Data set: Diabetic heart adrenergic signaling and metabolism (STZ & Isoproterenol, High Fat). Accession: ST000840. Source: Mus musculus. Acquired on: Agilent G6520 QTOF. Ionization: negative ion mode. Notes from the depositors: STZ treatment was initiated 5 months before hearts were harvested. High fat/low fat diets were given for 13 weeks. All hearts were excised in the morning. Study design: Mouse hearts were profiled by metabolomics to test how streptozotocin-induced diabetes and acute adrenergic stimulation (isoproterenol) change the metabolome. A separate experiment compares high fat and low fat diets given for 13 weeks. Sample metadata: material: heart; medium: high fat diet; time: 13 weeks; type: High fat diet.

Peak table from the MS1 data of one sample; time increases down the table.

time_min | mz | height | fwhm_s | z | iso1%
10.23 | 357.829 | 1.2e3 | 15 | - | -
10.25 | 137.029 | 1.6e3 | 39 | - | -
10.25 | 890.517 | 8.6e2 | 25 | - | -
10.25 | 227.189 | 8.4e2 | 12 | - | -
10.26 | 345.082 | 1.1e3 | 5 | - | -
10.26 | 152.930 | 1.0e3 | 36 | - | -
10.26 | 751.526 | 8.6e2 | 81 | - | -
10.28 | 235.030 | 4.1e3 | 18 | - | -
10.28 | 818.540 | 1.7e3 | 95 | - | -
10.28 | 250.825 | 1.7e3 | 21 | - | -
10.28 | 913.544 | 1.3e3 | 35 | - | -
10.28 | 749.517 | 9.1e2 | 25 | - | -
10.30 | 248.828 | 1.3e3 | 22 | - | -
10.30 | 252.823 | 9.1e2 | 19 | - | -
10.31 | 181.999 | 2.2e3 | 12 | - | -
10.31 | 442.120 | 1.5e3 | 27 | - | -
10.31 | 357.826 | 1.4e3 | 21 | - | -
10.31 | 991.924 | 8.7e2 | 138 | - | -
10.33 | 1002.445 | 1.2e3 | 18 | - | -
10.33 | 355.829 | 1.0e3 | 27 | - | -
10.35 | 360.112 | 2.0e3 | 10 | - | -
10.35 | 325.022 | 1.3e3 | 22 | - | -
10.35 | 519.092 | 1.0e3 | 44 | - | -
10.36 | 345.078 | 1.3e3 | 14 | - | -
10.36 | 562.570 | 1.2e3 | 20 | - | -
10.38 | 94.920 | 4.8e3 | 32 | - | -
10.38 | 700.459 | 1.8e3 | 23 | - | -
10.38 | 1002.438 | 1.5e3 | 28 | - | -
10.38 | 750.521 | 1.3e3 | 100 | - | -
10.38 | 872.541 | 1.1e3 | 15 | - | -
10.40 | 441.118 | 4.2e3 | 28 | - | -
10.40 | 324.751 | 1.3e3 | 15 | - | -
10.40 | 96.917 | 1.0e3 | 28 | - | -
10.40 | 637.189 | 8.4e2 | 72 | - | -
10.41 | 134.890 | 4.1e3 | 29 | - | -
10.41 | 775.525 | 3.1e3 | 28 | 1 | 73
10.41 | 1003.436 | 2.2e3 | 25 | - | -
10.41 | 135.024 | 1.9e3 | 15 | - | -
10.41 | 502.617 | 1.6e3 | 17 | - | -
10.41 | 122.067 | 1.2e3 | 12 | - | -
10.41 | 208.835 | 1.2e3 | 9 | - | -
10.41 | 132.913 | 1.0e3 | 34 | - | -
10.41 | 248.964 | 8.9e2 | 8 | - | -
10.41 | 209.016 | 8.6e2 | 10 | - | -
10.43 | 150.879 | 4.0e3 | 27 | - | -
10.43 | 1001.437 | 2.6e3 | 24 | - | -
10.43 | 272.785 | 2.1e3 | 18 | - | -
10.43 | 326.748 | 1.9e3 | 18 | - | -
10.43 | 444.659 | 1.9e3 | 15 | - | -
10.43 | 210.834 | 1.7e3 | 19 | - | -
10.43 | 701.456 | 1.6e3 | 21 | - | -
10.43 | 367.230 | 1.3e3 | 20 | - | -
10.43 | 504.613 | 1.2e3 | 19 | - | -
10.43 | 984.451 | 1.0e3 | 14 | 1 | 67
10.43 | 266.989 | 9.7e2 | 12 | - | -
10.43 | 251.095 | 9.4e2 | 12 | - | -
10.43 | 564.566 | 8.4e2 | 12 | - | -
10.45 | 699.455 | 3.2e3 | 23 | - | -
10.45 | 871.539 | 2.7e3 | 33 | - | -
10.45 | 560.573 | 1.3e3 | 18 | - | -
10.45 | 986.451 | 1.2e3 | 16 | 1 | 52
10.45 | 819.543 | 1.1e3 | 37 | - | -
10.45 | 384.706 | 8.9e2 | 15 | - | -
10.45 | 164.030 | 8.7e2 | 18 | - | -
10.45 | 1005.441 | 8.6e2 | 26 | - | -
10.46 | 266.793 | 4.8e3 | 20 | - | -
10.46 | 258.911 | 3.0e3 | 13 | - | -
10.46 | 469.087 | 2.0e3 | 23 | - | -
10.46 | 136.886 | 1.9e3 | 32 | - | -
10.46 | 312.896 | 1.6e3 | 13 | - | -
10.46 | 154.873 | 1.6e3 | 27 | - | -
10.46 | 247.107 | 1.4e3 | 8 | - | -
10.46 | 500.620 | 1.4e3 | 18 | - | -
10.46 | 208.837 | 1.3e3 | 20 | - | -
10.46 | 446.657 | 1.3e3 | 14 | - | -
10.46 | 335.070 | 1.3e3 | 7 | - | -
10.46 | 792.516 | 1.2e3 | 15 | - | -
10.46 | 1059.396 | 1.2e3 | 25 | 1 | 63
10.46 | 558.576 | 1.2e3 | 15 | - | -
10.46 | 249.028 | 1.1e3 | 22 | - | -
10.46 | 212.830 | 9.8e2 | 19 | - | -
10.46 | 162.830 | 9.7e2 | 11 | - | -
10.46 | 210.923 | 9.0e2 | 15 | - | -
10.48 | 152.876 | 4.2e3 | 26 | - | -
10.48 | 926.495 | 2.6e3 | 22 | 1 | 57
10.48 | 195.035 | 2.1e3 | 14 | - | -
10.48 | 215.025 | 2.0e3 | 20 | - | -
10.48 | 208.926 | 1.9e3 | 16 | - | -
10.48 | 959.947 | 1.5e3 | 80 | - | -
10.48 | 274.044 | 1.3e3 | 13 | - | -
10.48 | 701.171 | 1.2e3 | 11 | - | -
10.48 | 835.509 | 1.1e3 | 34 | - | -
10.50 | 912.541 | 3.4e3 | 32 | - | -
10.50 | 247.032 | 2.8e3 | 24 | - | -
10.50 | 443.116 | 2.0e3 | 28 | - | -
10.50 | 328.745 | 1.8e3 | 17 | - | -
10.50 | 160.054 | 1.7e3 | 6 | - | -
10.50 | 1061.395 | 1.4e3 | 27 | 1 | 54
10.50 | 198.949 | 1.1e3 | 7 | - | -
10.50 | 1004.439 | 1.1e3 | 27 | - | -
10.50 | 386.700 | 1.0e3 | 8 | - | -
10.50 | 703.476 | 8.5e2 | 22 | - | -
10.51 | 203.004 | 2.8e3 | 8 | - | -
10.51 | 442.662 | 1.7e3 | 16 | - | -
10.51 | 394.091 | 1.7e3 | 14 | - | -
10.51 | 227.045 | 1.5e3 | 13 | - | -
10.51 | 232.914 | 1.4e3 | 18 | - | -
10.51 | 217.111 | 1.3e3 | 8 | - | -
10.51 | 844.537 | 1.3e3 | 94 | - | -
10.53 | 253.039 | 1.1e3 | 4 | - | -
10.53 | 101.055 | 1.1e3 | 7 | - | -
10.55 | 982.542 | 4.8e3 | 5 | - | -
10.55 | 269.970 | 1.9e3 | 6 | - | -
10.55 | 197.799 | 1.0e3 | 22 | - | -
10.55 | 288.975 | 1.0e3 | 16 | - | -
10.55 | 1066.020 | 1.0e3 | 10 | - | -
10.55 | 1009.553 | 9.1e2 | 4 | - | -
10.56 | 316.795 | 1.1e3 | 9 | - | -
10.58 | 243.058 | 4.3e3 | 9 | 1 | 17
10.58 | 258.838 | 2.8e3 | 27 | - | -
10.58 | 314.798 | 9.9e2 | 10 | - | -
10.58 | 260.834 | 9.2e2 | 12 | - | -
10.59 | 256.842 | 3.1e3 | 27 | - | -
10.59 | 167.028 | 2.3e3 | 14 | - | -
10.59 | 200.881 | 1.9e3 | 37 | - | -
10.59 | 242.063 | 1.5e3 | 9 | - | -
10.61 | 198.884 | 2.9e3 | 37 | - | -
10.61 | 238.875 | 2.5e3 | 36 | - | -
10.61 | 1025.471 | 1.0e3 | 26 | 1 | 54
10.61 | 965.463 | 8.6e2 | 60 | 1 | 91
10.63 | 246.888 | 4.7e3 | 35 | - | -
10.63 | 304.846 | 2.4e3 | 31 | - | -
10.63 | 294.892 | 1.7e3 | 30 | - | -
10.63 | 204.906 | 1.2e3 | 7 | - | -
10.63 | 364.800 | 1.1e3 | 23 | - | -
10.64 | 180.919 | 2.5e3 | 46 | - | -
10.64 | 344.836 | 1.5e3 | 11 | - | -
10.64 | 214.947 | 1.4e3 | 11 | - | -
10.64 | 410.808 | 1.3e3 | 24 | - | -
10.64 | 392.841 | 1.2e3 | 12 | - | -
10.66 | 150.993 | 3.2e3 | 16 | - | -
10.66 | 228.922 | 2.9e3 | 12 | - | -
10.66 | 286.880 | 2.2e3 | 14 | - | -
10.66 | 190.986 | 1.7e3 | 21 | - | -
10.66 | 306.843 | 1.6e3 | 24 | - | -
10.68 | 214.039 | 3.0e3 | 17 | - | -
10.68 | 257.057 | 1.8e3 | 16 | - | -
10.68 | 306.991 | 1.1e3 | 11 | - | -
10.68 | 256.953 | 1.1e3 | 16 | - | -
10.68 | 362.804 | 1.0e3 | 27 | - | -
10.68 | 182.917 | 9.5e2 | 6 | - | -
10.69 | 352.851 | 2.2e3 | 11 | - | -
10.69 | 208.951 | 1.8e3 | 17 | - | -
10.69 | 248.885 | 1.6e3 | 30 | - | -
10.69 | 232.991 | 1.0e3 | 30 | - | -
10.69 | 288.877 | 9.2e2 | 25 | - | -
10.69 | 404.791 | 8.7e2 | 15 | - | -
10.71 | 168.957 | 2.3e3 | 17 | - | -
10.71 | 206.984 | 1.4e3 | 15 | - | -
10.73 | 87.005 | 4.7e3 | 17 | - | -
10.73 | 116.019 | 3.7e3 | 19 | - | -
10.73 | 216.966 | 2.4e3 | 19 | - | -
10.73 | 143.045 | 1.8e3 | 18 | - | -
10.73 | 130.044 | 1.3e3 | 6 | - | -
10.73 | 335.022 | 1.1e3 | 6 | - | -
10.73 | 166.947 | 1.0e3 | 18 | - | -
10.73 | 72.989 | 9.2e2 | 15 | - | -
10.73 | 191.995 | 9.0e2 | 13 | - | -
10.74 | 244.992 | 2.0e3 | 13 | - | -
10.74 | 240.872 | 1.9e3 | 33 | - | -
10.74 | 998.537 | 1.5e3 | 15 | 1 | 37
10.74 | 117.020 | 1.2e3 | 14 | - | -
10.74 | 144.961 | 1.2e3 | 17 | - | -
10.76 | 313.039 | 1.8e3 | 10 | - | -
10.76 | 441.062 | 1.0e3 | 8 | 1 | 38
10.76 | 280.969 | 1.0e3 | 16 | - | -
10.78 | 397.060 | 1.7e3 | 10 | - | -
10.78 | 396.062 | 9.0e2 | 8 | - | -
10.79 | 997.532 | 2.6e3 | 14 | - | -
10.79 | 130.047 | 1.6e3 | 5 | - | -
10.79 | 172.014 | 1.5e3 | 15 | - | -
10.79 | 195.802 | 9.1e2 | 12 | - | -
10.81 | 216.962 | 1.9e3 | 10 | - | -
10.81 | 135.038 | 1.0e3 | 10 | - | -
10.83 | 103.035 | 1.4e3 | 7 | - | -
10.86 | 134.040 | 1.4e3 | 25 | - | -
10.86 | 405.080 | 1.0e3 | 8 | - | -
10.88 | 279.057 | 4.8e3 | 6 | - | -
10.88 | 217.043 | 4.2e3 | 7 | - | -
10.88 | 286.051 | 1.8e3 | 7 | - | -
10.88 | 200.053 | 1.5e3 | 8 | - | -
10.88 | 168.070 | 1.1e3 | 17 | - | -
10.89 | 129.012 | 4.3e3 | 22 | - | -
10.89 | 983.537 | 3.4e3 | 6 | 1 | 45
10.89 | 137.030 | 2.4e3 | 10 | - | -
10.89 | 982.539 | 9.0e2 | 9 | - | -
10.91 | 174.010 | 2.3e3 | 8 | - | -
10.91 | 190.041 | 2.1e3 | 20 | - | -
10.91 | 99.004 | 1.1e3 | 9 | - | -
10.91 | 750.515 | 9.3e2 | 8 | - | -
10.93 | 907.504 | 2.5e3 | 70 | - | -
10.93 | 441.112 | 1.6e3 | 6 | - | -
10.93 | 258.073 | 1.6e3 | 8 | - | -
10.94 | 160.054 | 2.4e3 | 8 | - | -
10.94 | 162.952 | 1.3e3 | 26 | - | -
10.94 | 302.048 | 1.1e3 | 8 | - | -
10.94 | 621.284 | 1.1e3 | 55 | - | -
10.94 | 909.516 | 9.2e2 | 37 | - | -
10.96 | 116.066 | 3.2e3 | 196 | - | -
10.98 | 228.922 | 2.4e3 | 22 | - | -
10.98 | 420.084 | 1.4e3 | 9 | - | -
10.98 | 878.563 | 9.4e2 | 10 | 1 | 71
10.98 | 327.220 | 9.4e2 | 27 | - | -
10.99 | 116.029 | 9.8e2 | 15 | - | -
10.99 | 336.005 | 9.4e2 | 11 | - | -
11.01 | 315.114 | 2.3e3 | 9 | - | -
11.01 | 304.056 | 1.9e3 | 13 | - | -
11.01 | 400.041 | 1.3e3 | 13 | - | -
11.01 | 303.221 | 1.2e3 | 76 | - | -
11.01 | 1113.619 | 9.7e2 | 11 | 1 | 40
11.01 | 204.961 | 9.4e2 | 27 | - | -
11.03 | 437.190 | 3.8e3 | 7 | - | -
11.03 | 444.188 | 3.2e3 | 8 | - | -
11.03 | 278.049 | 2.4e3 | 11 | - | -
11.03 | 298.032 | 2.3e3 | 8 | - | -
11.03 | 548.159 | 2.2e3 | 7 | - | -
11.03 | 225.083 | 2.2e3 | 9 | - | -
11.03 | 558.346 | 1.6e3 | 8 | 1 | 31
11.03 | 908.509 | 1.3e3 | 69 | - | -
11.03 | 334.009 | 1.2e3 | 10 | - | -
11.03 | 320.011 | 1.1e3 | 6 | - | -
11.03 | 300.028 | 1.1e3 | 9 | - | -
11.03 | 355.994 | 8.6e2 | 9 | - | -
11.04 | 321.070 | 4.6e3 | 12 | - | -
11.04 | 244.090 | 4.2e3 | 11 | - | -
11.04 | 300.094 | 2.5e3 | 11 | - | -
11.04 | 451.161 | 1.5e3 | 12 | - | -
11.04 | 262.058 | 1.1e3 | 11 | - | -
11.04 | 516.140 | 1.0e3 | 6 | - | -
11.04 | 320.017 | 9.6e2 | 6 | - | -
11.04 | 373.116 | 9.4e2 | 14 | - | -
11.04 | 243.095 | 9.2e2 | 11 | - | -
11.04 | 180.999 | 9.0e2 | 22 | - | -
11.06 | 1112.613 | 1.5e3 | 13 | - | -
11.06 | 198.954 | 1.0e3 | 11 | - | -
11.06 | 632.234 | 9.3e2 | 13 | 1 | 56
11.06 | 297.064 | 9.1e2 | 11 | - | -
11.08 | 239.105 | 4.0e3 | 17 | - | -
11.08 | 405.143 | 1.2e3 | 38 | - | -
11.09 | 182.916 | 9.5e2 | 33 | - | -
11.11 | 967.521 | 3.4e3 | 55 | 1 | 65
11.11 | 421.210 | 1.2e3 | 28 | - | -
11.13 | 256.226 | 1.6e3 | 185 | - | -
11.13 | 864.548 | 1.3e3 | 95 | - | -
11.13 | 187.099 | 1.0e3 | 11 | - | -
11.14 | 665.195 | 1.7e3 | 17 | - | -
11.14 | 136.885 | 1.1e3 | 54 | - | -
11.14 | 828.966 | 8.4e2 | 35 | - | -
11.16 | 895.568 | 2.3e3 | 137 | 1 | 39
11.16 | 701.175 | 1.4e3 | 16 | 1 | 29
11.18 | 164.971 | 1.3e3 | 44 | - | -
11.19 | 176.975 | 1.6e3 | 49 | - | -
11.19 | 255.971 | 1.2e3 | 8 | - | -
11.19 | 248.962 | 1.1e3 | 26 | - | -
11.21 | 116.961 | 2.7e3 | 173 | - | -
11.21 | 207.967 | 2.5e3 | 9 | - | -
11.21 | 209.964 | 1.3e3 | 7 | - | -
11.21 | 265.925 | 8.6e2 | 8 | - | -
11.23 | 185.986 | 4.5e3 | 10 | - | -
11.23 | 775.525 | 1.9e3 | 56 | - | -
11.23 | 187.983 | 1.5e3 | 10 | - | -
11.23 | 111.013 | 1.4e3 | 7 | - | -
11.23 | 450.078 | 1.3e3 | 27 | - | -
11.23 | 190.001 | 1.2e3 | 7 | - | -
11.23 | 279.047 | 8.6e2 | 7 | - | -
11.26 | 598.482 | 9.8e2 | 11 | - | -
11.27 | 451.075 | 3.8e3 | 35 | 1 | 23
11.27 | 152.989 | 1.3e3 | 8 | - | -
11.31 | 443.117 | 9.4e2 | 40 | - | -
11.32 | 468.089 | 1.6e3 | 31 | - | -
11.34 | 307.102 | 1.3e3 | 13 | - | -
11.34 | 286.884 | 8.6e2 | 6 | - | -
11.36 | 176.039 | 1.3e3 | 9 | - | -
11.36 | 248.964 | 9.1e2 | 12 | - | -
11.37 | 894.570 | 4.9e3 | 162 | - | -
11.39 | 862.528 | 1.2e3 | 32 | - | -
11.39 | 598.478 | 1.2e3 | 39 | - | -
11.39 | 327.221 | 9.4e2 | 18 | - | -
11.41 | 258.836 | 9.6e2 | 7 | - | -
11.42 | 134.889 | 2.1e3 | 75 | - | -
11.42 | 635.190 | 1.1e3 | 51 | - | -
11.44 | 231.054 | 3.0e3 | 22 | - | -
11.44 | 255.097 | 8.6e2 | 14 | - | -
11.46 | 146.039 | 2.5e3 | 10 | - | -
11.46 | 178.052 | 1.6e3 | 20 | - | -
11.49 | 233.047 | 1.5e3 | 14 | - | -
11.49 | 253.034 | 1.1e3 | 16 | - | -
11.49 | 325.020 | 9.0e2 | 16 | - | -
11.51 | 861.523 | 1.8e3 | 72 | - | -
11.52 | 195.078 | 2.6e3 | 25 | - | -
11.52 | 421.212 | 1.3e3 | 43 | - | -
11.52 | 409.066 | 9.4e2 | 20 | - | -
11.54 | 247.033 | 1.3e3 | 32 | - | -
11.54 | 519.094 | 1.1e3 | 44 | - | -
11.56 | 85.025 | 9.0e2 | 10 | - | -
11.59 | 154.939 | 1.4e3 | 61 | - | -
11.59 | 129.048 | 1.2e3 | 5 | - | -
11.59 | 159.070 | 9.1e2 | 21 | - | -
11.62 | 862.527 | 1.2e3 | 31 | - | -
11.64 | 187.064 | 1.7e3 | 9 | - | -
11.66 | 197.799 | 1.3e3 | 43 | - | -
11.66 | 230.002 | 1.1e3 | 12 | - | -
11.66 | 211.053 | 9.1e2 | 7 | - | -
11.67 | 262.863 | 1.0e3 | 16 | - | -
11.69 | 443.120 | 9.3e2 | 21 | - | -
11.69 | 391.056 | 8.7e2 | 19 | - | -
11.74 | 189.080 | 1.9e3 | 28 | - | -
11.74 | 230.140 | 1.0e3 | 31 | - | -
11.74 | 233.045 | 9.9e2 | 7 | - | -
11.76 | 105.014 | 1.5e3 | 5 | - | -
11.76 | 764.488 | 9.3e2 | 41 | - | -
11.76 | 199.065 | 8.5e2 | 13 | - | -
11.79 | 110.067 | 1.1e3 | 16 | - | -
11.79 | 80.022 | 9.9e2 | 11 | - | -
11.81 | 154.056 | 1.5e3 | 36 | - | -
11.81 | 228.966 | 1.2e3 | 12 | - | -
11.81 | 150.012 | 9.1e2 | 13 | - | -
11.82 | 208.976 | 2.5e3 | 10 | - | -
11.82 | 283.048 | 1.6e3 | 15 | - | -
11.82 | 325.029 | 1.6e3 | 12 | - | -
11.82 | 230.959 | 9.9e2 | 8 | - | -
11.84 | 341.004 | 1.1e3 | 9 | - | -
11.84 | 285.044 | 8.5e2 | 7 | - | -
11.86 | 188.973 | 3.5e3 | 10 | - | -
11.86 | 246.929 | 1.5e3 | 7 | - | -
11.86 | 195.079 | 9.2e2 | 6 | - | -
11.87 | 181.101 | 9.6e2 | 15 | - | -
11.90 | 214.858 | 1.2e3 | 17 | - | -
11.94 | 176.036 | 9.3e2 | 17 | - | -
11.97 | 204.905 | 3.5e3 | 134 | - | -
11.97 | 196.895 | 9.6e2 | 29 | - | -
11.99 | 856.488 | 1.1e3 | 69 | - | -
11.99 | 272.821 | 8.7e2 | 28 | - | -
12.00 | 862.518 | 1.1e3 | 21 | - | -
12.00 | 938.972 | 8.4e2 | 73 | - | -
12.02 | 163.019 | 9.8e2 | 8 | - | -
12.04 | 278.838 | 2.3e3 | 118 | - | -
12.04 | 262.863 | 1.0e3 | 28 | - | -
12.04 | 211.053 | 9.2e2 | 21 | - | -
12.04 | 196.903 | 9.0e2 | 9 | - | -
12.05 | 172.950 | 2.5e3 | 77 | - | -
12.05 | 249.018 | 9.1e2 | 4 | - | -
12.09 | 252.055 | 1.8e3 | 21 | - | -
12.09 | 336.795 | 1.0e3 | 23 | - | -
12.10 | 327.220 | 8.6e2 | 36 | - | -
12.12 | 212.866 | 1.2e3 | 20 | - | -
12.12 | 354.763 | 9.3e2 | 17 | - | -
12.14 | 872.469 | 1.3e3 | 20 | - | -
12.14 | 214.861 | 1.2e3 | 30 | - | -
12.15 | 208.064 | 1.0e3 | 14 | - | -
12.15 | 238.851 | 9.7e2 | 11 | - | -
12.15 | 960.459 | 8.5e2 | 35 | - | -
12.19 | 380.076 | 1.2e3 | 10 | - | -
12.19 | 196.911 | 1.0e3 | 11 | - | -
12.19 | 238.994 | 1.0e3 | 11 | - | -
12.19 | 294.907 | 8.6e2 | 7 | - | -
12.20 | 156.991 | 3.4e3 | 8 | - | -
12.20 | 233.038 | 2.3e3 | 10 | - | -
12.20 | 309.014 | 1.3e3 | 8 | - | -
12.20 | 238.856 | 1.3e3 | 7 | - | -
12.20 | 208.954 | 1.1e3 | 10 | - | -
12.20 | 246.907 | 1.1e3 | 5 | - | -
12.20 | 89.020 | 8.9e2 | 11 | - | -
12.20 | 326.841 | 8.8e2 | 22 | - | -
12.22 | 172.973 | 4.6e3 | 4 | - | -
12.22 | 381.072 | 3.9e3 | 10 | 1 | 18
12.22 | 278.046 | 2.3e3 | 7 | - | -
12.22 | 836.509 | 1.9e3 | 167 | - | -
12.22 | 192.977 | 1.7e3 | 10 | - | -
12.22 | 203.094 | 1.4e3 | 11 | - | -
12.22 | 117.011 | 9.9e2 | 12 | - | -
12.24 | 75.005 | 1.1e3 | 10 | - | -
12.25 | 154.915 | 2.9e3 | 10 | - | -
12.25 | 280.834 | 1.1e3 | 78 | - | -
12.25 | 180.945 | 1.1e3 | 13 | - | -
12.25 | 334.808 | 1.0e3 | 15 | - | -
12.25 | 214.863 | 9.6e2 | 9 | - | -
12.25 | 873.462 | 9.4e2 | 29 | - | -
12.25 | 923.478 | 8.5e2 | 38 | 1 | 71
12.27 | 253.207 | 9.5e2 | 79 | - | -
12.29 | 154.936 | 2.1e3 | 26 | - | -
12.29 | 134.887 | 9.6e2 | 19 | - | -
12.29 | 264.030 | 9.6e2 | 13 | - | -
12.29 | 410.730 | 8.5e2 | 23 | - | -
12.30 | 188.896 | 1.4e3 | 7 | - | -
12.30 | 288.793 | 1.2e3 | 47 | - | -
12.30 | 165.032 | 9.9e2 | 18 | - | -
12.32 | 155.039 | 1.9e3 | 11 | - | -
12.34 | 264.033 | 1.0e3 | 9 | - | -
12.35 | 216.090 | 1.0e3 | 23 | - | -
